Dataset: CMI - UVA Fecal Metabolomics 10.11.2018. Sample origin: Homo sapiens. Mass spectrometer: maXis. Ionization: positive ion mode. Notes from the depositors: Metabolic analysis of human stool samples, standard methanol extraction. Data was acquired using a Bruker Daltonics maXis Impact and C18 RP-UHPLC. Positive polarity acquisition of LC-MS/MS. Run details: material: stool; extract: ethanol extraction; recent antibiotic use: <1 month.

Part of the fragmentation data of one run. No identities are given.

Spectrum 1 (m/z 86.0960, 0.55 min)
84.9584 17
85.0796 4
86.0601 35
86.0947 100

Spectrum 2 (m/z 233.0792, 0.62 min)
84.9613 18
86.0629 5
86.0950 17
87.0490 8
100.9847 5
105.0278 6
108.9982 5
116.9611 4
118.9398 4
125.9887 7
129.9529 5
131.9733 6
136.9958 7
138.9899 4
143.9969 7
144.9589 13
145.9632 7
146.0022 5
157.0187 5
159.9498 5
160.9973 5
162.0060 4
162.9692 8
164.9691 4
165.0089 9
170.1194 5
178.9429 8
180.9774 11
190.9928 7
192.9955 8
197.0073 5
206.0006 8
207.0202 6
208.9743 12
217.0158 7
233.0797 100

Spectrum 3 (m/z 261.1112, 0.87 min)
77.0377 13
84.9597 7
86.0946 22
87.0312 16
98.0624 11
98.9743 9
100.1183 8
126.0573 11
128.1071 8
131.0568 36
135.9381 9
140.1060 8
141.9571 10
144.0622 8
146.0685 7
169.0854 11
172.9799 8
173.0116 7
174.1201 9
182.1158 12
189.0087 7
190.0753 13
198.0036 8
200.1259 96
201.0150 7
208.0203 9
209.0316 7
209.0822 7
214.9974 10
218.1409 32
225.0349 10
228.1255 52
232.1564 7
237.0620 9
246.1374 95
261.1093 100

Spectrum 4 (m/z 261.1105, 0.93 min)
79.0535 11
85.0649 14
87.0320 11
100.9907 11
114.0577 19
114.9829 10
130.0527 11
130.9984 14
131.0596 5
138.0894 11
139.1119 4
141.0212 13
154.1242 13
154.9983 18
160.9848 8
161.0127 8
173.0129 10
179.1462 8
182.1180 12
188.9905 11
193.0111 9
200.0568 10
200.1304 56
205.0151 7
206.9904 5
207.0123 11
216.0126 8
218.1467 17
228.1170 23
234.1318 13
236.9827 6
246.1349 100
261.1139 81

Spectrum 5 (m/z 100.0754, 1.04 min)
96.5328 7
100.0760 100

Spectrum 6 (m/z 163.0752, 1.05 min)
84.9590 100
85.9622 8
88.9483 8
91.0530 8
91.9573 6
95.0452 8
101.9879 9
102.9657 11
105.0338 90
106.9496 8
114.9573 6
118.9398 6
120.0798 39
120.9790 12
125.0049 7
135.9452 5
136.9510 9
143.9966 7
144.0356 9
146.9196 7
146.9981 6
155.9580 12
163.0771 91

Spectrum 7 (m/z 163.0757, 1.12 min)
77.0388 12
84.9596 100
85.9640 8
100.9672 6
100.9878 11
102.9698 27
103.8704 6
105.0335 80
109.0255 7
113.0001 12
116.9450 6
118.9422 10
120.0796 11
144.9762 6
163.0755 28

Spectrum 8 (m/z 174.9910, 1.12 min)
84.9592 100
96.1073 11
99.0587 12
100.9924 12
102.8943 5
119.0032 15
130.0109 14
131.0021 15
131.9823 13
137.0099 10
145.0114 10
146.9910 12
149.0134 22
158.9767 15
160.9869 16

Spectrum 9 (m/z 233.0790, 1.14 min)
82.1072 12
83.9761 8
84.9588 22
100.9704 16
105.0360 4
113.9651 5
116.9641 3
125.9841 12
128.0475 5
128.9501 5
128.9877 7
144.9631 9
160.9940 18
162.0030 6
162.9708 14
163.0250 9
171.0432 8
178.9964 6
181.0373 25
182.9967 5
186.1519 5
188.9879 6
193.0059 6
204.9280 7
223.0573 6
233.0808 100

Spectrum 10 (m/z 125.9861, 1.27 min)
80.0508 4
80.9936 8
82.0627 14
84.0137 10
84.0770 8
84.9588 100
88.9531 6
102.9610 6
102.9734 8
106.9882 8
109.0288 9
111.9942 7

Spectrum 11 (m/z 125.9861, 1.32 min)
84.9591 100
86.9538 6
97.9920 5
99.0036 16
102.9677 8
109.0251 6

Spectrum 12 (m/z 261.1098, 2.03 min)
81.0693 21
84.9604 19
102.9695 12
105.0324 9
109.0909 13
136.0142 12
136.9690 12
136.9918 11
141.9653 9
143.9710 12
146.9958 8
156.1098 14
163.0798 12
169.0136 14
209.0159 8
209.0358 11
211.0061 4
215.0300 5
219.0160 14
219.0409 5
223.0137 14
227.7992 9
227.9507 6
233.0630 10
233.9753 4
261.1125 100

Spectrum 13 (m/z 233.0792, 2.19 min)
84.9599 34
98.9868 4
100.9703 2
100.9896 2
102.9732 6
105.0393 4
118.9984 5
121.0628 2
125.9467 4
125.9827 3
128.9849 9
131.9706 2
134.9876 4
143.9997 4
144.9568 7
145.0120 5
145.9289 5
155.0815 4
161.9605 3
162.9674 6
163.0339 4
163.9696 4
165.9998 4
174.9908 3
176.0655 4
176.9091 4
178.0827 3
179.0955 2
181.0399 6
195.0173 5
197.0069 4
197.1175 5
204.9901 4
207.0341 6
218.0560 5
233.0813 100

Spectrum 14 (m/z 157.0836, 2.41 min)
84.0154 7
95.0477 6
95.0864 10
97.0113 7
106.0114 5
106.9882 6
110.0127 5
113.9630 8
115.9654 10
135.9457 4
140.9898 5
141.0908 14
157.0849 100

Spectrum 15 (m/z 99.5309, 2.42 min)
81.9381 44
83.0469 52
85.0194 76
87.0057 100

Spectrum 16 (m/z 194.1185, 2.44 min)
79.0530 5
84.9586 8
85.0225 5
89.9048 4
101.0609 5
105.0396 5
107.0486 13
108.0529 5
109.9559 4
116.9846 6
128.9855 3
131.0043 4
131.9737 5
135.0425 31
137.0885 4
137.1696 1
138.0820 2
145.0526 3
146.9969 5
149.0141 3
151.0995 3
153.0758 4
159.0338 6
164.9844 6
171.0623 3
178.0599 2
183.0586 7
189.0476 5
194.1203 100

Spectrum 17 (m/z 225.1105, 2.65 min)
86.0569 7
87.0412 7
97.0267 15
110.0941 7
111.9557 7
118.0647 8
121.1025 8
132.0885 8
132.9657 8
135.0810 7
137.0385 7
141.0923 6
149.0648 13
149.1359 7
154.0290 7
159.9721 9
160.9896 7
161.1204 7
163.0775 7
164.9981 7
165.0119 9
167.0668 7
170.9906 8
175.0788 8
180.1116 10
182.1155 8
183.0322 15
185.0132 7
194.1069 7
203.0586 7
203.1095 10
206.2203 8
207.1102 16
207.1460 14
209.1545 8
225.1100 100

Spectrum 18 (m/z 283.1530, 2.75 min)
79.0531 3
86.0956 4
93.0683 4
96.0466 3
97.0581 3
98.0605 3
99.0446 6
104.0735 5
109.0665 3
112.0810 4
115.0556 3
123.0430 4
124.0864 3
133.0656 3
133.1003 3
134.1006 3
136.0519 4
137.0636 3
139.0954 4
150.0527 3
156.1001 4
157.1253 3
165.1030 5
188.0744 4
191.1440 5
193.0636 7
220.1311 3
221.1227 3
249.1055 3
263.0384 4
265.0645 3
265.1379 14
267.1737 5
281.1346 6
281.1957 4
283.1514 100

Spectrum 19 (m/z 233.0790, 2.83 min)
81.0660 11
84.9580 12
103.0553 10
111.0792 13
113.0618 10
117.0633 10
119.9520 14
121.1026 12
126.1272 12
127.0745 10
129.0938 12
146.0606 13
146.0956 12
151.1155 28
155.0967 13
156.1090 15
156.9820 13
162.1147 11
165.0433 14
171.0299 12
181.1222 12
185.1755 15
186.1678 13
187.0501 10
189.1035 12
196.1082 13
197.0130 12
201.0469 11
207.1099 18
208.1345 11
215.1386 15
216.0969 10
217.1036 13
223.0657 10
229.0755 13
233.0817 100

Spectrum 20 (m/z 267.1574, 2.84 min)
83.0506 8
83.0885 7
91.0535 10
105.0674 9
107.0605 7
111.0804 7
115.0436 9
117.0662 7
120.0797 11
125.0579 6
139.0072 6
139.0613 6
140.1062 8
145.1009 16
147.0812 6
150.0941 8
159.0003 7
160.0524 6
164.1144 8
181.0936 10
182.0478 7
187.0781 7
189.1258 7
191.1073 10
203.0653 6
208.1048 9
209.1216 10
232.1407 9
247.0347 7
248.1662 7
249.1108 28
249.1445 9
250.1191 8
255.0843 6
257.1097 7
267.1561 100

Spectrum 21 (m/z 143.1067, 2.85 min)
75.0458 7
81.0696 14
82.0517 5
83.0854 56
84.0870 7
84.9595 5
85.0639 41
86.0723 8
87.0837 6
97.0641 6
97.1008 100
98.0661 5
98.1038 15
99.0388 5
99.0799 6
101.0923 5
103.0549 6
103.0746 11
104.0334 7
107.0832 14
109.0432 7
110.0505 5
113.8640 6
114.0736 5
117.0418 5
125.0209 5
125.0703 4
125.0972 68
126.1044 6
130.0058 5
130.0301 5
140.0607 5
143.1093 60

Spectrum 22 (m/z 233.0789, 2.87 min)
79.0526 9
84.9601 8
107.0488 27
108.0850 8
111.0549 14
119.0279 9
123.0807 13
125.0619 9
128.0612 19
134.0581 12
142.0197 13
143.0725 11
147.0332 10
149.0593 11
149.1229 14
156.0693 11
158.0743 11
158.0909 8
159.0798 10
163.1460 13
166.1298 9
168.0767 10
171.0609 8
172.0595 11
174.1053 12
178.9741 12
179.0335 10
179.1029 9
182.1062 10
186.0938 8
189.1241 10
196.0541 10
196.1249 11
200.0666 12
217.0937 10
233.0813 100

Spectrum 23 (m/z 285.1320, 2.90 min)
83.0867 6
87.0485 6
97.0619 6
107.0487 11
109.0656 8
109.1075 7
139.0827 9
144.1084 6
145.0546 6
149.0659 9
153.0897 8
162.9702 6
163.1053 7
171.0845 13
174.1118 6
178.1411 7
179.0848 6
188.1292 6
195.0360 7
195.1083 8
200.1071 6
201.0872 7
209.0247 6
213.0813 7
216.0602 7
227.1093 6
228.1142 11
232.1327 6
241.1007 6
242.0991 6
249.1561 10
265.1450 9
266.1429 10
283.1442 8
283.1834 7
285.1316 100

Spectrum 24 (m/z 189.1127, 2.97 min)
81.0702 8
83.0854 22
93.0702 4
97.1008 39
98.1035 5
107.0858 13
111.0803 10
125.0958 100
143.1042 9
153.0925 15
160.0817 7
171.1019 45
189.1139 89

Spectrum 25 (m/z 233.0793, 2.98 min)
75.0251 6
81.0685 7
83.0857 6
84.0876 8
91.0564 6
97.0639 8
97.0925 10
105.0329 15
105.0682 6
114.0552 20
116.0615 6
124.0718 7
132.0676 7
133.9260 7
135.0293 7
136.9705 6
137.0557 7
144.0765 8
145.0904 8
146.0972 8
162.0786 8
164.0994 9
166.0752 7
168.0735 8
169.0701 8
171.0299 7
182.0506 6
195.1907 7
202.0034 9
202.0968 12
203.0638 7
206.1538 7
214.1100 11
215.1249 9
216.1777 8
233.0812 100

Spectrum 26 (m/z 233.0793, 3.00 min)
75.0385 14
79.0220 14
79.0496 10
114.0434 9
117.0578 13
123.0770 9
125.0988 11
128.1036 10
129.0247 7
131.9613 6
137.0951 11
139.0048 11
140.1081 7
141.0233 11
147.0848 9
149.0612 10
158.1464 9
159.0665 13
160.0762 9
165.9940 7
175.0774 11
175.1022 9
178.0348 13
178.0684 10
180.0541 13
185.0509 10
186.0894 10
193.0810 11
195.0159 7
197.0505 12
198.1583 11
199.9618 6
207.0962 10
225.0663 10
225.1869 9
233.0812 100

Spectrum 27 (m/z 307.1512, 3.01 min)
99.0826 6
103.0412 4
112.9936 5
114.0555 5
121.0662 5
123.0811 9
125.0623 4
125.0949 4
133.0641 6
135.0643 5
135.1219 4
137.0469 12
143.1060 5
148.0746 6
149.0945 5
153.0367 4
161.0881 4
171.1209 6
175.1203 4
189.0494 4
189.1295 5
208.1371 5
220.1841 7
223.1248 5
224.0566 5
224.0801 5
235.0627 6
236.1722 4
238.2081 4
259.0784 5
262.2181 5
288.1945 8
290.2176 4
305.1336 10
305.2209 6
307.1549 100

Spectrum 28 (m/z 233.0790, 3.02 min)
86.0605 4
94.0678 4
95.0485 8
95.0826 4
118.0474 4
123.0433 9
125.0961 5
125.9875 7
127.0491 4
131.0827 4
132.0815 4
135.0149 4
139.1103 4
147.0825 5
151.0430 4
157.0480 4
157.9894 4
160.9929 4
161.0971 5
170.0710 7
171.0748 4
171.1061 4
172.0790 3
177.0201 4
180.0640 4
186.0945 4
190.0537 4
191.0145 4
191.0574 5
194.0090 4
195.0443 3
197.1113 3
212.0247 4
213.0332 5
218.1938 4
233.0815 100

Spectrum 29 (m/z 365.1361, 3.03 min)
96.0434 6
117.0517 5
121.0643 8
135.0852 12
137.0601 6
150.1304 5
187.1203 6
189.1094 5
195.1239 6
201.1029 6
206.8617 6
211.0852 5
212.0783 6
222.0581 6
229.1088 6
230.0795 6
243.1046 19
249.9562 6
251.0645 6
251.1218 9
263.2061 5
265.1462 10
269.2244 6
281.2187 8
288.9946 6
291.1970 6
301.2009 7
304.1398 5
309.1686 6
325.0981 5
345.1713 7
346.2054 7
349.1995 14
363.1748 26
363.2150 15
365.1378 100

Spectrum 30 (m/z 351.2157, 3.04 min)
95.0604 4
100.9896 4
109.1018 3
111.0826 4
119.0883 4
131.0348 3
132.0639 4
135.1222 3
139.1143 3
144.0521 3
149.0957 3
151.0756 5
152.1040 3
160.9870 5
165.1441 3
169.0507 4
169.1238 3
178.1194 4
181.1323 3
182.1600 3
219.0558 3
233.1410 3
237.0919 3
242.0970 3
255.0455 4
279.2468 3
286.1629 5
287.1892 4
292.1955 4
295.1599 5
306.1739 5
327.1194 3
332.1584 3
335.2314 9
349.1959 10
351.2176 100

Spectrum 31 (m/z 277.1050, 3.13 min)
97.0648 11
107.0499 23
119.0833 17
123.0393 12
124.0801 11
134.0962 15
135.0802 11
137.0469 24
141.0693 11
145.0640 11
149.0610 23
150.1267 14
151.0741 16
156.0771 12
165.9686 12
174.9738 11
175.9810 10
176.9705 13
184.0705 10
187.0602 18
187.1092 11
191.1534 12
197.0440 14
201.0561 13
204.0292 13
211.1079 14
214.1226 17
214.1567 16
220.8926 12
223.1700 35
225.0916 19
227.1325 11
235.0745 12
236.1007 10
256.1180 12
277.1062 100

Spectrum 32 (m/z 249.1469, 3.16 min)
79.0513 9
81.0322 12
95.0842 24
98.9755 11
109.0738 11
113.0961 14
115.0536 11
117.0555 13
119.0593 12
124.0780 13
125.0942 10
131.0050 16
131.9692 11
135.0813 12
137.0707 10
143.0632 11
144.0783 11
158.9942 11
161.0608 15
163.1165 12
166.9561 11
172.1203 11
178.1590 14
204.1686 14
205.9955 10
210.1666 11
215.0289 11
220.1445 11
224.0570 15
231.0450 12
235.0279 10
238.0668 22
242.9805 11
247.0736 40
247.2459 16
249.1456 100

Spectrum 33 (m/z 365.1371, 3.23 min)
91.0520 4
117.0932 4
121.0629 7
132.0833 4
138.0565 4
143.0829 4
146.1050 5
149.0589 11
151.0701 6
153.1342 4
179.0023 4
183.1221 4
184.0769 4
191.1242 4
195.0999 8
200.1080 4
208.1291 4
208.1685 3
209.0358 4
215.0197 7
218.1970 4
241.1353 5
248.1190 3
249.1428 3
264.9329 3
275.1363 3
279.2184 3
281.9255 3
293.2155 4
299.2005 3
303.8932 4
311.0975 4
347.1834 5
363.1320 3
363.1702 9
365.1359 100

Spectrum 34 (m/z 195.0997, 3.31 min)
85.1018 10
93.0737 11
105.0339 18
105.0712 11
107.0450 8
108.9972 9
111.9661 9
113.0136 12
124.1172 13
133.0596 22
135.0410 29
136.0488 14
138.1394 11
149.9618 10
152.0684 6
158.9959 7
163.0686 7
169.0626 11
172.0752 11
176.0772 14
177.1227 10
179.1067 10
184.0047 9
195.1026 100

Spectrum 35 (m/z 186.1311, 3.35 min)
75.0284 30
77.0044 22
83.0847 17
84.9605 15
85.0642 14
93.0437 15
101.0782 17
105.0301 39
105.0436 19
105.9338 16
107.0493 36
107.0797 16
111.0892 17
113.0562 25
122.1025 23
123.0801 24
123.1150 27
125.0952 19
128.0524 26
131.0767 24
135.9943 19
137.0574 26
139.0494 19
140.1030 16
145.1045 40
151.0630 18
154.0620 28
160.9933 14
163.1158 100
165.0748 20
165.1087 14
167.1048 20
167.1425 25
175.0796 21
181.0816 17
181.1249 82

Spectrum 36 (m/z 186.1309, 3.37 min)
77.0072 10
79.0193 8
82.9781 11
84.9567 24
88.0224 11
97.0309 13
100.9878 10
105.0440 15
107.0515 10
123.9822 13
125.0949 11
125.1295 4
125.9862 5
126.9781 8
127.0915 24
128.0494 7
131.0029 9
136.9901 9
138.0542 8
144.0614 11
145.1069 36
159.9408 15
161.9654 12
162.0067 27
163.1160 100
164.0155 6
164.1244 24
166.0574 10
167.0865 15
167.1124 13
169.0918 12
176.0466 11
177.0470 8
181.1219 39

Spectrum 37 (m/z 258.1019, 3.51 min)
77.0369 9
105.0335 100
106.0368 20
112.9896 10
115.0046 9
116.9993 20
117.0907 18
118.0945 4
123.0438 5
130.9873 4
145.0697 18
147.9819 8
157.0538 4
160.9907 61
161.9959 9
163.0762 71
164.0790 66
164.9891 5
165.9944 6
166.0575 5
171.0370 4
179.0018 76
180.0041 9
191.0572 12
193.0199 4
197.0131 48
197.0858 20
206.0880 16
209.0666 21
215.0242 41
237.0459 4
255.0542 7
258.1013 33

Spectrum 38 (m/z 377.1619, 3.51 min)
105.0330 5
160.9913 13
179.0025 12
197.0122 11
197.0838 8
206.0888 5
215.0229 7
258.1025 100
259.1052 5
295.0862 4

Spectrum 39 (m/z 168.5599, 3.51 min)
105.0329 100
106.0358 9
109.0661 17
109.0990 4
110.9749 7
112.9902 19
115.0056 21
118.9966 7
122.1039 5
127.0085 5
131.0034 26
133.0152 15
148.0491 7
149.0105 7
149.9627 4
150.0954 5
156.0643 6
157.0475 6
157.1973 6
159.0512 5
166.0608 6

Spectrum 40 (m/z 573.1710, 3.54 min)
149.0599 11
261.1099 18
298.0805 100
299.0842 16
337.1042 29
338.1092 5
